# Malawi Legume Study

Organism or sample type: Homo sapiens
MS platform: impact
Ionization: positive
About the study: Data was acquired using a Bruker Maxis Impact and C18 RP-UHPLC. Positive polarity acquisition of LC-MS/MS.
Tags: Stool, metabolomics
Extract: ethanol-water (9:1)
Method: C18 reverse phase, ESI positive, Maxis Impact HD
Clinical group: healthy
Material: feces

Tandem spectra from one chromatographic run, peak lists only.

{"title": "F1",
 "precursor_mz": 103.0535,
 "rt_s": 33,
 "Mz": [81.0325, 88.0220, 103.0534],
 "RelativeIntensity": [0.075, 0.203, 1.000]}

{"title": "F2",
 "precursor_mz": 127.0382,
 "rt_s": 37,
 "Mz": [84.0434, 84.9585, 85.0531, 86.9511, 98.9833, 102.9690, 117.0308, 124.0317, 127.0383],
 "RelativeIntensity": [0.032, 0.475, 0.041, 0.041, 0.037, 0.195, 0.051, 0.046, 1.000]}

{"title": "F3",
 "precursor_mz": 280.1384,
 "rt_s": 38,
 "Mz": [84.0446, 96.0898, 104.0511, 105.0562, 105.0729, 110.0702, 116.0689, 117.0741, 119.0466, 120.0481, 133.0294, 136.0474, 136.0757, 137.0785, 149.0108, 149.0258, 150.0596, 163.0600, 174.0916, 181.8553, 182.0786, 198.0096, 204.0576, 210.9532, 213.0473, 216.0606, 216.0744, 217.0274, 217.0796, 231.8168, 234.0972, 234.1167, 259.0473, 262.0842, 269.0853, 280.1397],
 "RelativeIntensity": [0.127, 0.028, 0.199, 0.033, 0.043, 0.036, 0.571, 0.042, 0.166, 0.028, 0.064, 0.054, 1.000, 0.120, 0.028, 0.042, 0.448, 0.043, 0.034, 0.028, 0.037, 0.028, 0.034, 0.049, 0.040, 0.034, 0.055, 0.051, 0.030, 0.052, 0.040, 0.033, 0.039, 0.088, 0.031, 0.183]}

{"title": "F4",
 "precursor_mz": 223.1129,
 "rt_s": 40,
 "Mz": [79.0561, 104.0548, 105.0022, 118.0581, 119.0732, 120.0802, 130.0684, 154.9453, 158.0915, 159.0711, 167.9453, 168.1444, 174.9412, 176.1066, 177.0935, 186.0367, 190.9611, 204.0446, 223.1097],
 "RelativeIntensity": [0.095, 0.046, 0.054, 0.041, 0.190, 0.394, 0.114, 0.061, 0.126, 0.061, 0.075, 0.066, 0.061, 1.000, 0.071, 0.078, 0.046, 0.041, 0.312]}

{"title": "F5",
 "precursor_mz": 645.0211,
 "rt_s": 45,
 "Mz": [85.0287, 98.9925, 127.0444, 127.0620, 140.0680, 189.0757, 203.0523, 204.0816, 264.0797, 303.0200, 319.2069, 328.1011, 337.1025, 339.2229, 364.9145, 368.8923, 379.1890, 399.0638, 432.9325, 435.8970, 444.0718, 446.7100, 449.0142, 450.9821, 461.0393, 482.2463, 512.9410, 527.3561, 528.6066, 573.8118, 598.4609, 609.9422, 622.0163, 623.0162, 638.6024, 645.0226],
 "RelativeIntensity": [0.406, 0.578, 0.484, 0.516, 0.297, 0.328, 0.344, 0.328, 0.578, 0.484, 0.531, 0.578, 0.922, 0.438, 0.516, 0.594, 0.453, 0.313, 0.422, 0.438, 0.438, 0.484, 0.438, 0.438, 0.313, 0.375, 0.406, 0.406, 0.516, 0.313, 0.313, 0.391, 0.344, 0.328, 0.313, 1.000]}

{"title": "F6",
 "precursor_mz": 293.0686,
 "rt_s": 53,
 "Mz": [78.9933, 98.0204, 101.0108, 105.0421, 109.0619, 115.0233, 118.9933, 120.0117, 120.0509, 121.0647, 122.0687, 128.0607, 129.0237, 137.0534, 138.0268, 141.0685, 147.0512, 160.0610, 162.0561, 182.0418, 189.0483, 193.0324, 195.0343, 201.0375, 202.0399, 203.0466, 211.0301, 223.0467, 227.0464, 232.0959, 233.0527, 234.0670, 257.0148, 263.0504, 266.9209, 276.1332],
 "RelativeIntensity": [0.046, 0.044, 0.052, 0.062, 0.033, 0.046, 0.041, 0.049, 0.034, 0.070, 0.043, 0.044, 0.039, 0.088, 0.417, 0.036, 0.057, 0.056, 0.085, 0.044, 0.062, 0.115, 0.051, 0.057, 1.000, 0.056, 0.182, 0.038, 0.041, 0.056, 0.041, 0.041, 0.051, 0.065, 0.046, 0.043]}

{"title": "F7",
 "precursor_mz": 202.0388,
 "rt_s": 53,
 "Mz": [98.0592, 103.0233, 106.0176, 107.0170, 107.0487, 112.0279, 115.0216, 119.0482, 120.1015, 121.0648, 122.0661, 124.0278, 129.0208, 136.0516, 137.9859, 138.0254, 139.0202, 147.0358, 155.9696, 171.0447, 175.1440, 179.0363, 180.0441, 181.0151, 184.9705, 188.0395, 188.0731, 189.0489, 193.0221, 193.1885, 196.9975, 202.0400],
 "RelativeIntensity": [0.036, 0.037, 0.076, 0.050, 0.095, 0.040, 0.098, 0.075, 0.059, 0.343, 0.040, 0.084, 0.369, 0.057, 0.058, 1.000, 0.051, 0.093, 0.041, 0.044, 0.037, 0.090, 0.235, 0.036, 0.052, 0.151, 0.040, 0.086, 0.112, 0.039, 0.058, 0.416]}

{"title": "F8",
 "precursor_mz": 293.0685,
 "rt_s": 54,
 "Mz": [97.0990, 106.0477, 119.0502, 120.0607, 121.0647, 124.0279, 129.0208, 133.0483, 137.0566, 138.0256, 139.0266, 140.0685, 147.0423, 156.0742, 166.0425, 167.0547, 175.0482, 183.0264, 189.0108, 189.0459, 193.0381, 195.0254, 201.9959, 202.0393, 203.0420, 204.0543, 211.0309, 225.0341, 227.0543, 239.0990, 243.0436, 256.1159, 257.0324, 263.1494, 275.0469, 277.1267],
 "RelativeIntensity": [0.037, 0.033, 0.045, 0.068, 0.195, 0.047, 0.034, 0.034, 0.091, 0.243, 0.048, 0.033, 0.034, 0.034, 0.033, 0.047, 0.047, 0.038, 0.037, 0.126, 0.107, 0.033, 0.047, 1.000, 0.091, 0.038, 0.058, 0.045, 0.058, 0.041, 0.118, 0.044, 0.107, 0.034, 0.034, 0.034]}

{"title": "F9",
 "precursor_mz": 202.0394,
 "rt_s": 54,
 "Mz": [86.9828, 91.0532, 97.0147, 106.0183, 107.0099, 115.0225, 116.0234, 116.9753, 121.0645, 123.0410, 129.0204, 131.0177, 133.8251, 138.0264, 139.0738, 142.0687, 143.9520, 146.0609, 147.0444, 162.0362, 166.0419, 167.0529, 176.0203, 178.0114, 179.0341, 183.0285, 183.9710, 185.0749, 187.1049, 188.0344, 188.0689, 189.0503, 193.0201, 195.0325, 196.0333, 202.0406],
 "RelativeIntensity": [0.062, 0.097, 0.094, 0.172, 0.091, 0.215, 0.065, 0.062, 0.659, 0.159, 0.229, 0.081, 0.078, 1.000, 0.065, 0.065, 0.067, 0.116, 0.183, 0.075, 0.070, 0.140, 0.169, 0.062, 0.081, 0.134, 0.102, 0.067, 0.075, 0.091, 0.137, 0.333, 0.247, 0.113, 0.073, 0.296]}

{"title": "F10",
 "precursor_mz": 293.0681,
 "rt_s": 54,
 "Mz": [91.0533, 99.0440, 115.0247, 121.0651, 121.1265, 122.0698, 123.0435, 129.0223, 134.0252, 137.0603, 138.0238, 151.1150, 165.0540, 174.0491, 175.0101, 180.0450, 189.0074, 193.0223, 193.2288, 198.0061, 198.0533, 201.0076, 201.0368, 202.0395, 203.0365, 204.0373, 207.0506, 211.0271, 213.0479, 221.0539, 225.0455, 239.0223, 243.0389, 257.0342, 275.0464, 283.0541],
 "RelativeIntensity": [0.044, 0.046, 0.059, 0.078, 0.073, 0.065, 0.151, 0.076, 0.053, 0.097, 0.176, 0.057, 0.155, 0.055, 0.128, 0.080, 0.052, 0.122, 0.065, 0.059, 0.048, 0.048, 0.128, 1.000, 0.048, 0.124, 0.053, 0.187, 0.050, 0.050, 0.048, 0.046, 0.057, 0.048, 0.080, 0.094]}

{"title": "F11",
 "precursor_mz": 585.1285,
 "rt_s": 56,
 "Mz": [193.0186, 200.9802, 211.0301, 216.0251, 225.0204, 230.9830, 239.0272, 248.0297, 250.0192, 256.0333, 257.0334, 275.0421, 299.0474, 303.0289, 312.0415, 314.0346, 317.2469, 321.0402, 321.0735, 357.0681, 385.0638, 386.0138, 396.0865, 402.0745, 402.7943, 402.9960, 403.0698, 404.0442, 404.0751, 405.1055, 421.0729, 421.9201, 422.0841, 442.0134, 450.0355, 536.0369],
 "RelativeIntensity": [0.307, 0.053, 0.245, 0.097, 0.072, 0.064, 0.212, 0.093, 0.053, 0.066, 0.366, 0.070, 0.058, 0.056, 0.313, 0.064, 0.062, 0.150, 0.068, 0.134, 0.119, 0.068, 0.062, 0.076, 0.089, 0.051, 1.000, 0.109, 0.317, 0.051, 0.282, 0.060, 0.107, 0.070, 0.062, 0.058]}

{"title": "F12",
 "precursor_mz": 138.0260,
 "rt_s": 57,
 "Mz": [81.0682, 91.0532, 95.0472, 115.0236, 116.9658, 119.0504, 119.8440, 120.0499, 124.0229],
 "RelativeIntensity": [0.061, 0.572, 0.078, 0.069, 0.069, 1.000, 0.075, 0.127, 0.064]}

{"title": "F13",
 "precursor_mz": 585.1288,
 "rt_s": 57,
 "Mz": [128.9854, 175.0066, 193.0136, 211.0313, 215.9356, 225.0277, 225.2202, 229.0423, 239.0244, 257.0321, 261.0637, 267.0115, 275.0447, 291.0643, 312.0370, 321.0454, 323.0040, 339.0582, 352.9636, 354.8870, 357.0164, 357.0597, 357.1953, 386.0609, 402.2164, 403.0695, 404.0665, 407.5017, 416.9208, 421.0844, 422.0921, 425.0441, 433.0129, 484.7425, 493.5991, 526.9717],
 "RelativeIntensity": [0.080, 0.144, 0.365, 0.482, 0.114, 0.083, 0.077, 0.150, 0.282, 0.347, 0.098, 0.080, 0.135, 0.135, 0.187, 0.098, 0.074, 0.101, 0.086, 0.083, 0.074, 0.092, 0.077, 0.153, 0.138, 1.000, 0.212, 0.083, 0.095, 0.460, 0.117, 0.132, 0.098, 0.080, 0.080, 0.089]}

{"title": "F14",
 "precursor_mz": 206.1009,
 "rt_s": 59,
 "Mz": [105.0332, 115.0552, 118.0644, 142.0654, 143.0723, 144.0809, 146.0592, 159.0932, 170.0600, 188.0710, 189.0739, 190.0800],
 "RelativeIntensity": [0.025, 0.021, 0.091, 0.025, 0.031, 0.081, 0.269, 0.083, 0.038, 1.000, 0.137, 0.028]}

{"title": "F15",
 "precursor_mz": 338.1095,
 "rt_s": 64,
 "Mz": [97.0257, 130.0639, 135.0579, 148.0612, 162.0096, 172.0305, 172.1248, 182.0882, 189.0386, 193.0552, 204.9353, 208.0732, 223.0829, 236.0551, 237.0286, 237.1533, 238.9770, 246.9351, 249.0317, 272.9459, 279.9923, 280.9864, 287.0265, 314.1378, 314.9074, 322.0980, 331.2232],
 "RelativeIntensity": [0.253, 1.000, 0.273, 0.293, 0.283, 0.273, 0.212, 0.273, 0.283, 0.202, 0.192, 0.333, 0.212, 0.253, 0.344, 0.374, 0.283, 0.263, 0.172, 0.232, 0.232, 0.253, 0.182, 0.242, 0.162, 0.212, 0.283]}

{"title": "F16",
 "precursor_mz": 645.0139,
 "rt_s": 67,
 "Mz": [273.9465, 298.8281, 331.9816, 333.0251, 346.8818, 355.0336, 356.1135, 364.9344, 374.0806, 388.2709, 407.8496, 409.3831, 420.4708, 423.6577, 432.9566, 438.0277, 444.1410, 446.9041, 461.1466, 468.5477, 487.1747, 499.2640, 513.2281, 513.9977, 526.2132, 527.8185, 529.2563, 529.3935, 536.2146, 550.9374, 576.8918, 585.1934, 609.4192, 614.0369, 620.6826, 645.0118],
 "RelativeIntensity": [0.316, 0.456, 0.527, 0.316, 0.368, 0.368, 0.386, 0.368, 0.333, 0.404, 0.579, 0.316, 0.351, 0.386, 0.474, 0.351, 0.404, 0.404, 0.368, 0.404, 0.368, 0.404, 0.719, 0.333, 0.421, 0.333, 0.333, 0.474, 0.298, 0.316, 0.474, 0.421, 0.421, 0.368, 0.316, 1.000]}

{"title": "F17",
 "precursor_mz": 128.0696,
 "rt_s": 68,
 "Mz": [84.9594, 97.0054, 98.9837, 99.0190, 110.0604, 114.9712, 128.0701],
 "RelativeIntensity": [0.311, 0.166, 0.166, 0.159, 0.219, 0.232, 1.000]}

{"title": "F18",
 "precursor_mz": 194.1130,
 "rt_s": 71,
 "Mz": [121.0317, 135.0429, 147.0668, 161.0545, 164.0285, 172.9526, 189.9647, 191.0386],
 "RelativeIntensity": [0.765, 0.588, 0.912, 0.500, 1.000, 0.471, 0.853, 0.853]}

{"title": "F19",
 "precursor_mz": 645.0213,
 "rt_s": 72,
 "Mz": [204.0934, 220.9688, 234.9157, 237.8502, 257.9796, 274.9799, 276.9847, 280.0484, 282.9758, 294.1145, 314.1693, 335.0213, 337.0907, 340.8634, 356.1880, 364.9263, 374.9054, 377.4377, 405.0758, 450.2870, 453.6798, 457.8909, 471.9284, 474.3357, 484.7124, 506.0600, 519.1494, 529.0185, 529.6345, 542.0593, 543.8149, 549.3863, 583.0734, 584.0056, 587.5869, 591.8232],
 "RelativeIntensity": [0.709, 0.387, 0.548, 0.516, 0.355, 0.451, 0.290, 0.290, 0.258, 0.355, 0.339, 0.419, 0.387, 0.274, 0.435, 0.323, 0.274, 0.371, 0.290, 0.419, 0.451, 0.290, 0.274, 0.403, 0.371, 0.355, 0.371, 0.323, 0.290, 0.290, 0.468, 0.387, 0.339, 0.355, 1.000, 0.274]}

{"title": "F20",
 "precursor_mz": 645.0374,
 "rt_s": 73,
 "Mz": [174.0558, 300.8108, 323.0712, 328.9594, 344.0886, 354.0729, 363.1031, 400.8413, 428.6586, 433.6956, 434.0564, 443.7112, 453.8036, 486.6904, 493.0464, 501.0216, 516.9337, 519.3959, 520.5124, 525.8380, 526.8128, 529.5039, 529.8141, 534.1855, 541.6218, 544.3319, 544.5215, 544.8823, 573.6185, 574.8695, 590.9502, 606.1589, 612.0585, 630.7810, 643.0424],
 "RelativeIntensity": [0.788, 0.728, 0.666, 0.606, 0.757, 0.909, 0.485, 0.546, 1.000, 0.819, 0.485, 0.849, 0.637, 0.606, 0.485, 0.788, 0.485, 0.757, 0.606, 0.515, 0.515, 0.909, 0.637, 0.757, 0.909, 0.728, 0.940, 0.576, 0.788, 0.576, 0.879, 0.697, 1.000, 0.515, 0.666]}

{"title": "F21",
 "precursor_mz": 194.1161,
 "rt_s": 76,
 "Mz": [142.9783, 147.0319, 151.0717, 169.9587, 170.9733, 172.0214, 177.0301, 178.9928, 194.1163],
 "RelativeIntensity": [0.079, 0.082, 0.082, 0.066, 0.151, 0.059, 0.059, 0.075, 1.000]}

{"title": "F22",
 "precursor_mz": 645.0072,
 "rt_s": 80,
 "Mz": [188.1087, 298.9513, 318.1080, 321.2097, 335.2043, 359.2405, 366.4337, 368.7981, 375.2776, 388.4540, 414.9532, 431.2084, 444.9649, 448.4087, 453.7039, 460.0101, 476.2369, 484.1270, 489.8569, 491.1446, 495.8623, 500.8221, 504.0453, 516.9299, 539.8809, 540.5036, 543.4404, 549.1096, 571.1104, 619.6170, 628.9470, 642.0263],
 "RelativeIntensity": [0.538, 0.461, 0.487, 0.487, 0.589, 0.743, 0.513, 0.846, 0.436, 0.538, 0.513, 0.641, 0.564, 0.538, 0.846, 0.564, 0.410, 0.641, 0.564, 0.743, 1.000, 0.461, 0.538, 0.461, 0.718, 0.743, 0.666, 0.461, 0.538, 0.666, 0.615, 0.461]}

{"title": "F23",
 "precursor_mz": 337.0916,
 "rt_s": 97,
 "Mz": [130.0639, 131.0035, 145.0270, 146.0576, 163.0459, 175.1542, 179.0957, 204.0578, 209.9878, 225.9626, 238.0522, 242.0356, 256.0518, 256.9805, 258.9403, 271.9872, 273.0194, 282.0270, 286.0750, 287.1140, 292.0737, 300.0379, 313.2013, 317.1023, 323.0438, 331.2072, 335.1881],
 "RelativeIntensity": [1.000, 0.135, 0.123, 0.209, 0.184, 0.227, 0.159, 0.117, 0.104, 0.135, 0.166, 0.129, 0.153, 0.098, 0.135, 0.184, 0.374, 0.540, 0.178, 0.123, 0.196, 0.098, 0.147, 0.129, 0.135, 0.110, 0.172]}

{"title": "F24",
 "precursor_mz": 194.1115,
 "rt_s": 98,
 "Mz": [83.0498, 118.9230, 135.0433, 149.1130, 170.9801, 171.9782],
 "RelativeIntensity": [0.456, 0.282, 1.000, 0.380, 0.272, 0.206]}

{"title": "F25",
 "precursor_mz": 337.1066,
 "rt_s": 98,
 "Mz": [130.0649, 132.0623, 146.0584, 155.0904, 162.0556, 163.0783, 177.0443, 194.0422, 200.0025, 204.1037, 206.0491, 240.0161, 263.0770, 264.9171, 279.0909, 280.9497, 282.0216, 283.0341, 290.0819, 292.8686, 298.9279, 302.0573, 313.8895, 314.1408, 317.1497, 331.1924, 335.1694, 335.2057, 337.1051],
 "RelativeIntensity": [0.170, 0.018, 0.016, 0.019, 0.015, 0.018, 0.016, 0.016, 0.015, 0.014, 0.019, 0.015, 0.011, 0.015, 0.017, 0.014, 0.042, 0.020, 0.020, 0.013, 0.014, 0.024, 0.022, 0.019, 0.021, 0.016, 0.023, 0.018, 1.000]}

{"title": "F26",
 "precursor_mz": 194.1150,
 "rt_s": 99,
 "Mz": [84.9544, 135.0424, 152.9812, 154.0143, 168.0288, 170.0183, 170.9754, 172.7852, 181.0144, 182.0382, 183.0104, 194.1166],
 "RelativeIntensity": [0.080, 0.183, 0.058, 0.055, 0.068, 0.113, 0.148, 0.145, 0.151, 0.183, 0.106, 1.000]}

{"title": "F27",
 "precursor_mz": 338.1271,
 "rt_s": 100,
 "Mz": [111.0494, 130.0648, 134.9776, 149.0994, 182.9425, 189.0851, 191.1288, 219.0226, 237.9950, 247.0510, 253.9574, 256.0612, 265.0483, 269.9907, 278.0523, 282.0311, 286.0089, 302.0492, 332.2243],
 "RelativeIntensity": [0.197, 1.000, 0.280, 0.182, 0.197, 0.182, 0.205, 0.258, 0.144, 0.182, 0.174, 0.197, 0.129, 0.159, 0.174, 0.129, 0.167, 0.159, 0.144]}

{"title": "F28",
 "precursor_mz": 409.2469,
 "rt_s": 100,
 "Mz": [98.0578, 126.0545, 127.0580, 167.1172, 178.0028, 195.1130, 210.0463, 215.1416, 216.1414, 223.9395, 226.0815, 266.0408, 274.0397, 286.9287, 289.0185, 303.1891, 312.1918, 313.1386, 328.8757, 350.9466, 353.1556, 357.2193, 359.2542, 360.2601, 363.0182, 365.8399, 366.2341, 369.0985, 374.4176, 377.1089, 378.8795, 383.1863, 386.4445, 391.1234, 407.1859, 409.2467],
 "RelativeIntensity": [0.076, 0.171, 0.027, 0.026, 0.025, 0.182, 0.023, 0.346, 0.046, 0.023, 0.041, 0.023, 0.023, 0.038, 0.022, 0.026, 0.267, 0.029, 0.022, 0.027, 0.040, 0.038, 0.024, 0.032, 0.027, 0.025, 0.038, 0.040, 0.029, 0.023, 0.027, 0.025, 0.024, 0.043, 0.022, 1.000]}

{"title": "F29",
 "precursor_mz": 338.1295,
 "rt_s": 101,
 "Mz": [109.0316, 128.0528, 130.0651, 131.0717, 135.0917, 138.0546, 152.9888, 158.9976, 160.9293, 174.9936, 177.0549, 191.9603, 206.0765, 223.0262, 235.1050, 241.9718, 250.0806, 254.9224, 259.3276, 260.1257, 268.9574, 280.9630, 298.8816, 306.2292, 314.9060, 321.0419, 331.2174, 333.3289],
 "RelativeIntensity": [0.116, 0.134, 1.000, 0.163, 0.128, 0.180, 0.093, 0.145, 0.099, 0.209, 0.134, 0.145, 0.128, 0.140, 0.099, 0.116, 0.105, 0.163, 0.215, 0.180, 0.151, 0.203, 0.174, 0.134, 0.134, 0.128, 0.093, 0.099]}

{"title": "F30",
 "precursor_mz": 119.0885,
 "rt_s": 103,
 "Mz": [94.9376, 96.9974, 119.0886],
 "RelativeIntensity": [0.364, 0.743, 1.000]}
